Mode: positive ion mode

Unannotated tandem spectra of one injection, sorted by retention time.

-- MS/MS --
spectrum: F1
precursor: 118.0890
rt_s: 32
Product m/z | rel_int %
:--- | :---
92.9191 | 7
94.9413 | 10
96.0093 | 18
99.9458 | 11
104.0222 | 15
107.0210 | 22
110.9909 | 18
111.9720 | 17
113.9626 | 52
114.0420 | 14
118.0858 | 100

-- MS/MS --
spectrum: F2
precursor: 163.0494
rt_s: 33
Product m/z | rel_int %
:--- | :---
84.9598 | 45
86.9933 | 11
102.9695 | 11
104.9486 | 11
105.0066 | 9
117.0400 | 12
117.0483 | 11
118.9673 | 10
122.9744 | 8
125.0097 | 10
132.9733 | 10
135.0511 | 100
135.0654 | 20
136.0541 | 34
137.0591 | 10
144.0329 | 8
147.0431 | 9
148.9613 | 27
150.9577 | 8
151.0085 | 14
153.0432 | 18
163.0467 | 69

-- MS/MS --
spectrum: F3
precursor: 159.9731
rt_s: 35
Product m/z | rel_int %
:--- | :---
72.9367 | 14
84.0812 | 18
84.9590 | 100
88.0660 | 13
96.0408 | 8
98.0586 | 9
102.9709 | 17
107.9510 | 13
109.1008 | 10
115.0627 | 9
117.0019 | 9
117.0681 | 10
118.9406 | 9
131.9733 | 22
132.9945 | 10
133.9868 | 8
136.9541 | 18
138.9881 | 17
141.9534 | 10
148.9762 | 12
150.0356 | 8
154.9677 | 29

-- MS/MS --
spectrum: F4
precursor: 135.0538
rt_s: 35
Product m/z | rel_int %
:--- | :---
81.0324 | 6
98.0616 | 8
102.1262 | 3
105.0379 | 40
107.1239 | 7
108.9585 | 7
113.0600 | 6
114.0436 | 19
115.1186 | 7
116.0303 | 6
116.0707 | 100
116.1556 | 4
116.9638 | 3
117.0673 | 13
117.1029 | 4
119.0224 | 9
119.0358 | 6
123.9746 | 6
126.0635 | 15
133.0192 | 7
133.1005 | 6
135.0541 | 37

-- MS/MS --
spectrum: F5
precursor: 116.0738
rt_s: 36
Product m/z | rel_int %
:--- | :---
97.0741 | 27
105.0380 | 14
106.9408 | 21
116.0707 | 100

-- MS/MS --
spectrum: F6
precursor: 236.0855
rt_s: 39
Product m/z | rel_int %
:--- | :---
78.9962 | 2
133.0161 | 5
149.0119 | 100
150.0134 | 6
151.0100 | 11
162.0430 | 60
162.0648 | 6
162.0898 | 2
163.0444 | 4
164.0413 | 3
176.0172 | 2
176.0596 | 77
176.0767 | 10
177.0641 | 6
178.0556 | 3
178.1005 | 1
186.9412 | 1
191.0300 | 1
192.0902 | 4

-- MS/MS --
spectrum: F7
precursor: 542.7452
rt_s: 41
Product m/z | rel_int %
:--- | :---
98.9840 | 13
130.0515 | 27
133.0979 | 21
162.0786 | 19
180.0918 | 14
184.0722 | 11
185.0297 | 24
212.8521 | 17
216.0604 | 34
216.0780 | 11
236.0821 | 19
258.1115 | 11
279.1403 | 12
298.0179 | 17
298.9847 | 45
300.0099 | 16
301.0142 | 100
301.0801 | 11
356.9559 | 11
417.1608 | 17
445.1824 | 13
496.1868 | 12

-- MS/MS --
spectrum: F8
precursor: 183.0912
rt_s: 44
Product m/z | rel_int %
:--- | :---
81.0337 | 4
81.0406 | 4
83.0490 | 90
85.0288 | 93
86.0336 | 5
87.0472 | 24
87.0647 | 7
91.0355 | 4
99.0442 | 100
100.0489 | 5
103.0380 | 21
103.0491 | 10
105.0066 | 5
111.0445 | 97
111.0651 | 5
117.0587 | 9
125.0011 | 6
125.0103 | 10
129.0538 | 37
147.0587 | 14
147.0820 | 4
147.1600 | 4

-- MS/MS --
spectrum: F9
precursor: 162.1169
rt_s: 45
Product m/z | rel_int %
:--- | :---
85.0288 | 46
86.0333 | 5
86.0592 | 1
98.0588 | 4
102.0919 | 55
102.1122 | 1
102.1200 | 1
102.9741 | 1
103.0390 | 100
103.0829 | 2
103.0933 | 6
103.1039 | 1
104.0092 | 1
104.0442 | 4
109.0065 | 1
121.0533 | 6
131.0685 | 1
135.9787 | 1
138.9978 | 1
144.0668 | 3
160.0742 | 1
160.0952 | 1

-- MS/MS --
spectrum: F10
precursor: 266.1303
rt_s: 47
Product m/z | rel_int %
:--- | :---
86.0602 | 5
87.0436 | 5
97.0275 | 3
98.0599 | 10
104.0692 | 3
116.0701 | 5
127.0410 | 1
128.0710 | 3
144.0661 | 3
152.0721 | 1
158.0803 | 2
162.0771 | 1
164.0714 | 2
182.0816 | 7
194.0816 | 8
212.0915 | 7
229.1159 | 2
230.1030 | 24
231.1049 | 3
248.1133 | 100
249.1163 | 13
250.1210 | 2

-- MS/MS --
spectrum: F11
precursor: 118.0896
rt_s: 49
Product m/z | rel_int %
:--- | :---
98.0586 | 2
98.0673 | 4
99.0571 | 2
116.0704 | 100
116.0929 | 2
118.0866 | 68

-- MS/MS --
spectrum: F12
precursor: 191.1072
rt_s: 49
Product m/z | rel_int %
:--- | :---
84.0448 | 100
84.0832 | 2
84.0905 | 2
85.0256 | 2
85.0488 | 3
98.0583 | 2
100.0767 | 3
102.0540 | 11
110.0583 | 2
127.0871 | 12
128.0705 | 67
129.0734 | 11
130.0501 | 17
130.0758 | 2
138.0552 | 3
146.0794 | 2
156.0628 | 2
173.0937 | 7
174.0760 | 52
174.1118 | 2
175.0774 | 7
175.0934 | 3

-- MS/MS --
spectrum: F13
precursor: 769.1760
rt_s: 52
Product m/z | rel_int %
:--- | :---
126.0556 | 12
138.0544 | 43
168.0680 | 24
169.0657 | 8
175.1100 | 6
186.0784 | 25
187.0730 | 9
204.0846 | 100
204.1180 | 8
205.0807 | 7
205.0918 | 12
205.1196 | 8
243.0262 | 13
405.0072 | 9
487.1724 | 7
487.2078 | 6
494.1429 | 6
608.0460 | 6
608.0645 | 7
608.0909 | 23
608.1071 | 17
609.0956 | 12

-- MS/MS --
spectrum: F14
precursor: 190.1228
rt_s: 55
Product m/z | rel_int %
:--- | :---
82.0705 | 11
84.0474 | 42
84.0806 | 100
85.0859 | 21
98.0722 | 12
100.0740 | 33
100.0866 | 11
105.9736 | 11
110.0565 | 14
127.0849 | 94
128.0772 | 25
129.0677 | 11
130.0347 | 14
130.0480 | 35
130.0612 | 23
146.0294 | 11
147.1192 | 12
156.0787 | 11
159.0769 | 19
164.0693 | 11
166.0320 | 14
173.0974 | 23

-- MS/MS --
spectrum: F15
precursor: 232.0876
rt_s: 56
Product m/z | rel_int %
:--- | :---
84.0437 | 5
84.9656 | 2
86.0602 | 10
126.0577 | 4
129.0294 | 3
140.0717 | 8
142.0858 | 6
144.0689 | 4
158.0795 | 3
169.1003 | 3
172.0601 | 25
172.0773 | 6
172.0874 | 3
173.0680 | 2
186.0761 | 100
186.1051 | 9
187.0805 | 18
188.0873 | 3
197.0946 | 4
215.1016 | 3
216.1233 | 2
232.0860 | 5

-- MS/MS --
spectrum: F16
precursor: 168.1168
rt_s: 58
Product m/z | rel_int %
:--- | :---
81.0420 | 8
99.0510 | 17
109.0433 | 18
112.1227 | 11
121.0752 | 31
124.0735 | 18
153.0935 | 42
154.0941 | 22
168.1129 | 100

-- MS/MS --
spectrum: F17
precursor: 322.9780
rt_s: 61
Product m/z | rel_int %
:--- | :---
108.9602 | 37
112.0493 | 72
125.9579 | 33
134.9719 | 33
149.9632 | 32
151.9787 | 59
175.9394 | 52
177.9533 | 39
177.9915 | 65
178.9588 | 48
188.9820 | 61
203.9696 | 63
205.9811 | 76
206.9580 | 64
206.9993 | 29
207.9603 | 37
223.9599 | 65
224.9696 | 42
231.9649 | 100
232.9703 | 61
259.9632 | 35
277.9768 | 52

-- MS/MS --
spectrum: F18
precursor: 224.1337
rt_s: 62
Product m/z | rel_int %
:--- | :---
79.0547 | 8
87.0404 | 10
91.0545 | 51
93.0623 | 10
93.0697 | 22
94.0722 | 9
95.0487 | 9
95.0562 | 8
100.0744 | 10
121.0636 | 10
143.0132 | 9
143.0443 | 9
149.0136 | 10
159.0610 | 9
163.0904 | 10
165.0537 | 100
165.0762 | 21
167.0633 | 10
187.0102 | 10
206.0837 | 9
221.1024 | 9
222.1188 | 9

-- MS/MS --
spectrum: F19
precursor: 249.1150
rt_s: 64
Product m/z | rel_int %
:--- | :---
82.0604 | 65
82.0692 | 40
87.0490 | 42
88.0402 | 43
101.0676 | 38
116.0715 | 43
121.0744 | 100
122.0611 | 41
125.9614 | 40
128.0731 | 41
134.9773 | 44
140.0683 | 60
146.0480 | 84
149.0248 | 40
178.0229 | 44
188.0962 | 42
204.1500 | 46
205.1223 | 46
213.1134 | 41
231.0964 | 41
232.1072 | 84
247.1790 | 44

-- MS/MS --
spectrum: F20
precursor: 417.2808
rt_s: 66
Product m/z | rel_int %
:--- | :---
84.0460 | 4
118.0849 | 26
119.0875 | 8
130.0522 | 5
135.0645 | 5
136.1251 | 5
137.0465 | 5
141.0756 | 5
142.0519 | 6
152.0710 | 11
153.0678 | 4
153.1019 | 5
183.1483 | 20
233.0553 | 5
299.1244 | 14
312.1574 | 14
358.1730 | 12
358.1968 | 100
359.2072 | 15
371.2320 | 18
396.3430 | 4
396.9706 | 8

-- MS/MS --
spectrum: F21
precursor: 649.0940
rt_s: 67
Product m/z | rel_int %
:--- | :---
97.0286 | 33
98.0328 | 4
112.0514 | 4
113.0323 | 5
160.0587 | 5
170.0883 | 4
176.0801 | 5
210.0784 | 4
213.0095 | 6
213.0419 | 7
227.0672 | 9
266.9286 | 5
281.9582 | 4
282.3516 | 5
297.0747 | 4
308.0877 | 4
325.0407 | 100
325.0639 | 14
325.1184 | 6
326.0435 | 14
336.8596 | 4
535.4566 | 4

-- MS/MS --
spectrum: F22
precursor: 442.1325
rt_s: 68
Product m/z | rel_int %
:--- | :---
85.0328 | 7
97.0286 | 52
118.0504 | 6
118.0864 | 100
143.0242 | 5
150.0561 | 11
151.0535 | 6
151.0616 | 14
165.1122 | 6
181.0486 | 6
200.0874 | 7
213.0102 | 13
259.0563 | 5
308.0960 | 5
325.0444 | 45
325.0661 | 5
326.0443 | 9
379.1429 | 15
380.1419 | 6
397.1550 | 40
397.1811 | 11
398.1601 | 22

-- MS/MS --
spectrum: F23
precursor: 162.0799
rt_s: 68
Product m/z | rel_int %
:--- | :---
84.0011 | 3
84.0439 | 100
84.0811 | 5
84.1190 | 3
85.0468 | 6
90.9465 | 4
100.0422 | 3
101.0604 | 38
109.0337 | 6
113.0209 | 4
114.1008 | 3
116.0688 | 15
117.0532 | 5
117.0742 | 10
124.0735 | 5
130.0504 | 6
142.0902 | 5
145.0359 | 3
145.0598 | 8
160.1207 | 7
160.1337 | 22
160.1750 | 4

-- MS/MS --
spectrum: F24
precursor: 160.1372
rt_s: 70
Product m/z | rel_int %
:--- | :---
84.0445 | 24
101.0598 | 100
101.0923 | 5
102.0627 | 12
102.0751 | 6
103.0589 | 10
113.9616 | 9
114.1008 | 7
115.0775 | 5
116.0732 | 6
124.0394 | 5
134.9756 | 5
135.9716 | 5
136.9712 | 5
142.1267 | 6
148.9893 | 5
150.9690 | 5
158.0990 | 21
158.1144 | 5
158.1279 | 5
158.1683 | 5
160.1334 | 65

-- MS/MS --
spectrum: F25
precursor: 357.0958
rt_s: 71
Product m/z | rel_int %
:--- | :---
113.0190 | 19
118.0898 | 11
130.0853 | 12
148.0677 | 11
168.0580 | 12
170.0576 | 14
171.0159 | 12
194.9750 | 11
195.0520 | 11
227.0145 | 17
235.0412 | 16
253.0639 | 66
253.0822 | 11
254.0675 | 17
268.0736 | 22
295.0850 | 63
295.1020 | 27
312.1344 | 100
312.1514 | 15
313.0959 | 81
313.1372 | 65
313.1819 | 23

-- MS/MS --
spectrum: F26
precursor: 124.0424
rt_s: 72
Product m/z | rel_int %
:--- | :---
78.0343 | 8
79.0779 | 1
80.0483 | 55
81.0530 | 3
84.0796 | 13
96.0438 | 15
96.0513 | 7
99.9014 | 1
112.0433 | 4
124.0391 | 100

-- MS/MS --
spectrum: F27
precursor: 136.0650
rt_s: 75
Product m/z | rel_int %
:--- | :---
85.0383 | 10
91.0574 | 27
105.0364 | 37
109.0496 | 37
116.0732 | 41
119.0356 | 100
134.0027 | 16

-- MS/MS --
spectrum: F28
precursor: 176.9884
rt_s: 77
Product m/z | rel_int %
:--- | :---
98.0601 | 20
106.9925 | 17
112.0786 | 100
118.0857 | 25
118.0956 | 25
122.0070 | 24
122.0611 | 24
127.0081 | 26
130.9931 | 19
133.0669 | 17
133.9974 | 27
134.8333 | 10
137.0644 | 23
139.1007 | 24
146.9707 | 30
147.0709 | 22
148.0211 | 17
149.0248 | 21
149.9962 | 19
160.0607 | 25
160.0762 | 21
175.0452 | 19

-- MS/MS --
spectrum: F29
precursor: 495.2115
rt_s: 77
Product m/z | rel_int %
:--- | :---
111.0409 | 28
117.0556 | 41
121.0804 | 25
145.0267 | 24
147.0598 | 39
154.0446 | 26
163.0219 | 26
165.0737 | 26
183.0909 | 66
184.0888 | 34
185.1538 | 26
202.0990 | 38
246.0852 | 100
247.0907 | 25
248.0903 | 24
270.1069 | 23
296.0213 | 38
358.0905 | 23
397.0473 | 23
397.9843 | 23
451.2089 | 31
451.2291 | 31

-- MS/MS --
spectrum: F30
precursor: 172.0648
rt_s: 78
Product m/z | rel_int %
:--- | :---
70.0048 | 12
83.0498 | 46
97.0652 | 62
102.0519 | 45
106.9922 | 100
117.9360 | 39
125.0038 | 79
128.0471 | 21
130.0504 | 36
136.0751 | 41
143.9796 | 43
163.0669 | 34
166.0143 | 39

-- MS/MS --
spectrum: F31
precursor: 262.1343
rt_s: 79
Product m/z | rel_int %
:--- | :---
84.0442 | 90
116.0346 | 35
130.0511 | 89
134.0462 | 36
136.0406 | 75
147.0810 | 28
148.9899 | 29
153.9576 | 32
154.0484 | 31
159.9773 | 33
164.0343 | 100
176.9857 | 42
177.9751 | 38
179.0081 | 35
182.0465 | 69
197.0974 | 25
198.0952 | 35
199.1025 | 45
200.0566 | 35
216.1204 | 41
244.1206 | 25
260.1519 | 25

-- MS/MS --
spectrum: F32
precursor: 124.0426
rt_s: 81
Product m/z | rel_int %
:--- | :---
78.0329 | 8
78.0412 | 1
78.0575 | 1
79.0418 | 1
80.0496 | 34
81.0521 | 1
95.0368 | 1
96.0446 | 7
97.0034 | 1
97.0477 | 1
106.0280 | 1
108.0433 | 1
119.0591 | 1
124.0397 | 100

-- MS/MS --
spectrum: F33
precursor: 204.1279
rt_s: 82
Product m/z | rel_int %
:--- | :---
84.0797 | 3
85.0288 | 100
90.9450 | 3
100.0774 | 2
101.0246 | 3
106.9307 | 2
119.0040 | 3
120.9575 | 3
126.0834 | 3
130.0853 | 2
133.9797 | 2
136.9533 | 4
140.0774 | 2
144.1022 | 11
144.1284 | 3
145.0518 | 9
145.1059 | 2
146.0701 | 3
147.0505 | 3
148.9893 | 3
154.0105 | 2
191.0596 | 2

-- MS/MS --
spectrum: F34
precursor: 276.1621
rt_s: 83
Product m/z | rel_int %
:--- | :---
84.0445 | 28
100.0757 | 51
108.0791 | 14
112.0753 | 26
129.1034 | 39
130.0525 | 13
130.0878 | 19
132.9956 | 16
147.1116 | 31
149.0206 | 14
149.0237 | 19
176.9840 | 100
194.9946 | 21
195.1131 | 91
199.9987 | 24
202.9947 | 39
213.1222 | 16
216.0819 | 15
216.0853 | 12
219.0578 | 16
240.1308 | 27
258.1434 | 32

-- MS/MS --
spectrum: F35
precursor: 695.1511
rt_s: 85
Product m/z | rel_int %
:--- | :---
136.0622 | 41
137.0600 | 3
137.0633 | 2
348.0699 | 100
348.1099 | 6
348.1493 | 1
349.0728 | 13
350.0766 | 2

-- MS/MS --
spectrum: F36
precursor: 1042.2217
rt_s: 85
Product m/z | rel_int %
:--- | :---
136.0609 | 7
250.1085 | 1
348.0053 | 1
348.0692 | 100
348.1105 | 7
348.1311 | 3
348.1440 | 2
349.0737 | 17
349.1331 | 2
695.1355 | 18
696.1339 | 6
697.1342 | 2
748.0502 | 1
748.0578 | 1

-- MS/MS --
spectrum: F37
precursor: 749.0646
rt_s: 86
Product m/z | rel_int %
:--- | :---
136.0625 | 68
292.9958 | 12
348.0642 | 68
348.0841 | 26
399.9933 | 12
401.9845 | 54
402.0472 | 12
402.9963 | 17
415.9098 | 12
419.9999 | 100
420.0260 | 18
421.0017 | 24
422.0048 | 27
436.4595 | 13
444.0978 | 15
498.0049 | 13
498.9526 | 16
534.1538 | 14
588.2227 | 14
747.0432 | 21
747.1311 | 16
749.0538 | 46

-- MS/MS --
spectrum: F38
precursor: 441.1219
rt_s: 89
Product m/z | rel_int %
:--- | :---
134.0240 | 44
142.0314 | 27
144.0126 | 48
147.0672 | 26
158.0047 | 33
173.0217 | 24
176.1020 | 25
179.0487 | 100
189.9968 | 25
192.9836 | 31
213.0844 | 24
214.0374 | 24
231.0451 | 48
231.0871 | 26
308.0913 | 78
312.0706 | 43
314.0681 | 30
321.0845 | 25
369.0918 | 26
398.2439 | 25
424.1295 | 32
439.1501 | 28

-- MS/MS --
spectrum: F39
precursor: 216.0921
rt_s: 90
Product m/z | rel_int %
:--- | :---
83.0707 | 8
84.0440 | 14
86.0607 | 18
89.9390 | 9
124.0752 | 8
130.0497 | 69
132.9955 | 14
148.9865 | 16
151.0875 | 13
152.0694 | 9
168.9682 | 9
169.0896 | 10
169.1009 | 13
169.1194 | 8
170.0764 | 9
176.9840 | 22
176.9990 | 9
189.0948 | 9
194.0484 | 9
197.0818 | 9
198.0764 | 100
198.1061 | 9

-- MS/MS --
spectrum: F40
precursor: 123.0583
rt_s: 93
Product m/z | rel_int %
:--- | :---
78.0330 | 10
79.9310 | 1
80.0496 | 57
81.0533 | 7
81.0885 | 1
93.0431 | 1
96.0444 | 18
97.0482 | 2
105.0449 | 2
106.0283 | 4
107.0289 | 1
107.0526 | 1
110.0575 | 1
121.0400 | 1
123.0551 | 100

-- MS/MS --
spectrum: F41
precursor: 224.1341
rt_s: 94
Product m/z | rel_int %
:--- | :---
77.0424 | 11
91.0549 | 66
92.0550 | 9
92.0652 | 11
93.0703 | 74
93.0830 | 13
94.0835 | 16
103.0549 | 10
109.0752 | 10
118.0491 | 10
121.0668 | 37
121.0872 | 8
123.0576 | 9
126.9374 | 9
150.0244 | 10
150.9784 | 11
165.0548 | 100
177.1110 | 8
183.1492 | 9
204.9930 | 9
207.0760 | 18
220.0861 | 8

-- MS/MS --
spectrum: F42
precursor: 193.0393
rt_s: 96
Product m/z | rel_int %
:--- | :---
85.0285 | 4
87.0122 | 16
88.9589 | 6
89.0354 | 4
107.0487 | 8
111.0063 | 48
112.0094 | 7
115.0038 | 12
115.0545 | 4
125.0216 | 4
129.0187 | 100
130.0225 | 14
135.0435 | 45
139.0041 | 87
139.0357 | 4
140.0075 | 22
144.0053 | 5
156.1035 | 4
157.0124 | 24
158.0143 | 5
171.0119 | 5
181.0504 | 5

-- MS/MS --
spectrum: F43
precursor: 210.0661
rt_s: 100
Product m/z | rel_int %
:--- | :---
84.0768 | 60
111.0070 | 16
112.0125 | 22
120.0735 | 19
129.0171 | 95
129.0229 | 100
130.0941 | 23
138.9996 | 18
139.0321 | 19
140.0466 | 22
140.0701 | 18
144.0676 | 41
147.0375 | 23
152.0430 | 22
152.0732 | 22
157.0134 | 17
163.0884 | 19
166.0557 | 23
170.0304 | 22
170.9899 | 18
186.9684 | 22
208.1215 | 26

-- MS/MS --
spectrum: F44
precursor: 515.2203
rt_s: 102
Product m/z | rel_int %
:--- | :---
84.0445 | 11
126.0531 | 11
126.0657 | 6
130.0491 | 23
147.0765 | 4
212.1038 | 6
213.0861 | 4
223.0700 | 6
238.0699 | 8
240.1009 | 5
241.0803 | 16
241.1004 | 3
241.1139 | 4
241.1247 | 4
242.0835 | 4
255.0901 | 17
255.1009 | 22
256.1045 | 13
257.1041 | 4
258.1072 | 100
259.1085 | 11
260.1310 | 4

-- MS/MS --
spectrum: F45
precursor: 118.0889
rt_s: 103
Product m/z | rel_int %
:--- | :---
100.0958 | 4
101.9421 | 7
105.0380 | 12
118.0866 | 100

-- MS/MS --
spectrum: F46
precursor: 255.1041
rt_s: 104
Product m/z | rel_int %
:--- | :---
80.0497 | 9
84.0443 | 53
85.0460 | 2
85.0517 | 2
96.0439 | 2
102.0536 | 2
108.0440 | 16
109.0481 | 2
124.0382 | 4
126.0547 | 100
127.0567 | 7
130.0503 | 28
148.0626 | 2
191.0805 | 5
192.0652 | 6
192.0850 | 2
193.0712 | 2
209.0917 | 5
236.1028 | 2
237.0856 | 6
238.0705 | 42
239.0707 | 5

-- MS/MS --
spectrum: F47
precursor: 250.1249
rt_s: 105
Product m/z | rel_int %
:--- | :---
84.0437 | 25
89.0383 | 8
91.0524 | 13
95.0527 | 6
95.0549 | 4
104.0481 | 14
106.0665 | 8
121.0763 | 100
122.0818 | 8
130.0500 | 10
162.0353 | 10
186.1048 | 14
187.0851 | 23
187.0996 | 10
188.0937 | 7
202.1000 | 8
205.1012 | 4
232.1085 | 58
233.0930 | 14
233.1105 | 16
234.0924 | 9
248.1033 | 5

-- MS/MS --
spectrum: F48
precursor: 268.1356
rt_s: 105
Product m/z | rel_int %
:--- | :---
84.0444 | 24
91.0539 | 5
93.0568 | 7
94.0652 | 78
95.0492 | 5
95.0681 | 7
104.0496 | 15
106.0649 | 11
121.0762 | 100
122.0602 | 28
122.0799 | 11
123.0674 | 22
130.0497 | 21
137.0468 | 7
139.0864 | 5
175.0854 | 6
186.1031 | 5
187.0876 | 12
232.1086 | 52
233.0918 | 11
233.1108 | 9
250.1176 | 16

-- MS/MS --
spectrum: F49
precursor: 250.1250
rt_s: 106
Product m/z | rel_int %
:--- | :---
84.0451 | 9
89.0385 | 5
91.0542 | 8
104.0496 | 12
118.0645 | 3
121.0764 | 100
121.1005 | 4
122.0757 | 7
130.0506 | 10
135.0561 | 6
159.0898 | 4
162.0349 | 2
186.1019 | 5
187.0883 | 17
187.0997 | 3
205.0988 | 5
220.9954 | 2
232.1083 | 42
232.1454 | 7
233.0925 | 23
233.1106 | 10
234.0964 | 3

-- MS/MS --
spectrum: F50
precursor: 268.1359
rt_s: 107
Product m/z | rel_int %
:--- | :---
84.0442 | 23
93.0576 | 5
94.0650 | 86
95.0491 | 5
95.0682 | 4
104.0492 | 15
106.0656 | 12
109.0777 | 5
121.0762 | 100
122.0597 | 39
122.0785 | 13
123.0675 | 29
129.0665 | 4
130.0502 | 22
139.0863 | 5
175.0867 | 9
186.1028 | 5
187.0863 | 12
232.1081 | 55
233.0929 | 12
233.1108 | 10
250.1175 | 13

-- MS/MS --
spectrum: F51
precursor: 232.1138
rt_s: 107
Product m/z | rel_int %
:--- | :---
84.0769 | 14
90.0465 | 13
106.0654 | 81
121.0636 | 17
130.0502 | 48
143.0114 | 13
148.9911 | 14
149.1238 | 14
151.0743 | 16
158.0855 | 15
164.9627 | 13
167.1188 | 36
171.0780 | 14
171.0900 | 13
186.1020 | 100
187.0852 | 20
193.0246 | 20
197.0990 | 16
200.0955 | 13
213.1246 | 29
222.0116 | 13
222.0298 | 14

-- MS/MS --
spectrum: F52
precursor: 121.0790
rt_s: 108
Product m/z | rel_int %
:--- | :---
78.0318 | 11
79.0520 | 19
90.0959 | 21
91.0540 | 67
92.0491 | 22
93.0564 | 21
94.0641 | 32
95.0487 | 38
96.0528 | 20
104.0525 | 100
104.8921 | 11
105.0568 | 23
105.0684 | 16
105.0992 | 10
106.0650 | 20
108.0369 | 8
119.0892 | 16
121.0769 | 40

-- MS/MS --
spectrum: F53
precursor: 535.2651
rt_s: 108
Product m/z | rel_int %
:--- | :---
84.0445 | 4
94.0643 | 14
109.0754 | 1
121.0761 | 30
122.0596 | 5
122.0805 | 3
123.0680 | 8
130.0494 | 6
139.0860 | 2
186.1021 | 2
187.0874 | 5
232.1082 | 23
232.1362 | 1
233.0921 | 5
233.1157 | 3
250.1184 | 88
250.1747 | 2
251.1221 | 12
268.1294 | 100
268.1616 | 6
268.1861 | 2
269.1332 | 11

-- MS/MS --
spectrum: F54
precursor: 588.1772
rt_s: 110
Product m/z | rel_int %
:--- | :---
121.0725 | 50
177.9975 | 46
191.9918 | 33
196.0050 | 43
197.0084 | 47
212.0232 | 48
232.1085 | 84
250.1177 | 50
258.0324 | 38
268.1276 | 67
292.0434 | 55
322.0508 | 41
404.0961 | 56
424.1064 | 33
433.0811 | 35
535.1426 | 39
553.1376 | 100
553.1534 | 83
553.1835 | 42
570.1572 | 44
571.1614 | 98
588.1684 | 46

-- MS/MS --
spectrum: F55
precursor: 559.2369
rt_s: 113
Product m/z | rel_int %
:--- | :---
84.0434 | 3
94.0645 | 7
95.0726 | 2
121.0764 | 27
122.0873 | 5
130.0485 | 6
139.0874 | 4
191.0533 | 2
232.1081 | 16
232.1238 | 5
233.1211 | 3
250.1191 | 79
251.1228 | 11
252.1247 | 3
261.0341 | 2
268.1289 | 100
269.1349 | 13
290.1038 | 4
290.1165 | 4
290.1406 | 2
291.1194 | 3
324.0924 | 2

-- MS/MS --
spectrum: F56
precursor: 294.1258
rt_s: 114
Product m/z | rel_int %
:--- | :---
84.0446 | 22
112.0401 | 21
121.0990 | 20
130.0557 | 20
143.0352 | 20
155.0572 | 20
160.9742 | 23
163.0708 | 21
168.0957 | 24
178.0862 | 21
212.0488 | 26
220.0611 | 26
221.0000 | 19
228.0764 | 25
237.1134 | 22
238.0708 | 100
239.0787 | 19
239.1450 | 23
253.8840 | 20
256.0620 | 20
271.0335 | 19
294.1243 | 24

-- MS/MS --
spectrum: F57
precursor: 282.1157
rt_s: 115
Product m/z | rel_int %
:--- | :---
81.0328 | 19
84.0432 | 26
84.0579 | 22
108.0458 | 50
116.9661 | 17
130.0514 | 73
131.0470 | 20
135.0550 | 39
136.0385 | 46
137.0487 | 42
147.0858 | 23
153.0650 | 29
153.9573 | 34
162.9703 | 17
175.0865 | 93
196.0041 | 20
218.0880 | 23
219.0754 | 100
219.0916 | 20
219.0984 | 16
220.0827 | 23
265.0779 | 21

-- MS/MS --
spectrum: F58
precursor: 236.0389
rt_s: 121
Product m/z | rel_int %
:--- | :---
103.0627 | 18
103.9473 | 17
107.9510 | 17
109.0289 | 16
117.9526 | 15
118.9790 | 16
125.0033 | 100
133.0051 | 17
144.1045 | 17
152.9987 | 26
158.9953 | 15
160.0471 | 17
160.9722 | 23
162.9701 | 26
167.0138 | 15
175.0412 | 20
176.9831 | 65
178.9985 | 18
180.0897 | 18
191.0829 | 15
193.0268 | 54
194.9931 | 35

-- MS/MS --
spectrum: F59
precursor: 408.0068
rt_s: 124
Product m/z | rel_int %
:--- | :---
90.9454 | 13
133.9619 | 9
147.0779 | 13
156.9577 | 9
162.9679 | 18
179.9719 | 32
190.9643 | 12
205.0039 | 9
205.0675 | 10
207.9730 | 46
208.9765 | 13
225.9789 | 100
226.9819 | 15
281.0695 | 9
290.9770 | 19
305.0001 | 9
305.9767 | 9
307.9855 | 62
308.9881 | 81
309.0074 | 11
325.9932 | 74
332.0145 | 13

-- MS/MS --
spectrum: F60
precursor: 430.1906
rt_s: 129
Product m/z | rel_int %
:--- | :---
84.0439 | 13
92.0476 | 8
92.0544 | 6
120.0464 | 6
121.0724 | 8
136.0592 | 9
137.0739 | 26
137.0901 | 7
138.0789 | 5
147.0895 | 9
165.0689 | 6
175.0848 | 8
203.0993 | 5
212.0488 | 5
248.1035 | 10
249.0865 | 13
250.1180 | 10
266.1151 | 100
267.1179 | 7
367.1504 | 6
428.0434 | 9
430.1891 | 25
